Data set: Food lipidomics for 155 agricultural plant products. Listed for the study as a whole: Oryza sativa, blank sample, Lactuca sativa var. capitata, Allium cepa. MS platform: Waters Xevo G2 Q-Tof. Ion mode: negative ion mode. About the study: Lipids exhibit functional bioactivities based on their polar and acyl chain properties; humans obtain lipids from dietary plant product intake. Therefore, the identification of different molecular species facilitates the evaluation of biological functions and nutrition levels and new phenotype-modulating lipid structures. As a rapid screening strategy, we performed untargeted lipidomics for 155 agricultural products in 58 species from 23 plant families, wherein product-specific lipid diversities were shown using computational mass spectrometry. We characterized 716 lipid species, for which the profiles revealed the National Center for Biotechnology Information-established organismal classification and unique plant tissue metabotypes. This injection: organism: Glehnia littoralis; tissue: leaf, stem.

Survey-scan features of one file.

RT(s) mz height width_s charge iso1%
88 144.885 3.6e2 2 - -
88 116.928 2.9e2 3 - -
88 160.054 2.3e2 2 - -
89 293.179 6.0e2 3 - -
89 223.841 4.3e2 5 - -
90 107.021 7.3e2 2 - -
90 178.979 2.3e2 2 - -
90 158.977 5.2e2 4 - -
90 177.904 4.0e2 1 - -
90 220.852 2.1e2 1 - -
90 210.950 5.3e2 2 - -
90 255.826 5.6e2 3 - -
91 325.187 6.2e2 4 - -
91 160.846 4.2e2 1 - -
91 121.039 3.3e2 2 - -
91 297.867 3.9e2 1 - -
92 123.056 2.0e2 3 - -
92 326.187 2.6e2 2 - -
92 121.044 2.3e2 2 - -
92 102.949 1.9e2 3 - -
92 305.938 3.0e2 2 - -
92 182.957 2.6e2 3 - -
93 255.824 7.5e2 3 - -
93 261.893 5.8e2 6 - -
93 263.889 3.5e2 2 - -
93 320.719 7.3e2 4 - -
93 162.839 4.3e2 3 - -
93 144.921 4.1e2 2 - -
93 134.034 2.3e2 2 - -
93 303.940 3.4e2 2 - -
93 318.716 2.5e2 3 - -
93 301.858 1.8e2 3 - -
93 220.847 1.9e2 2 - -
94 299.865 5.1e2 3 - -
94 142.881 3.0e2 4 - -
94 101.934 1.8e2 8 - -
95 109.039 3.7e2 1 - -
95 134.891 3.5e2 2 - -
96 107.027 4.9e2 4 - -
96 162.842 4.2e2 2 - -
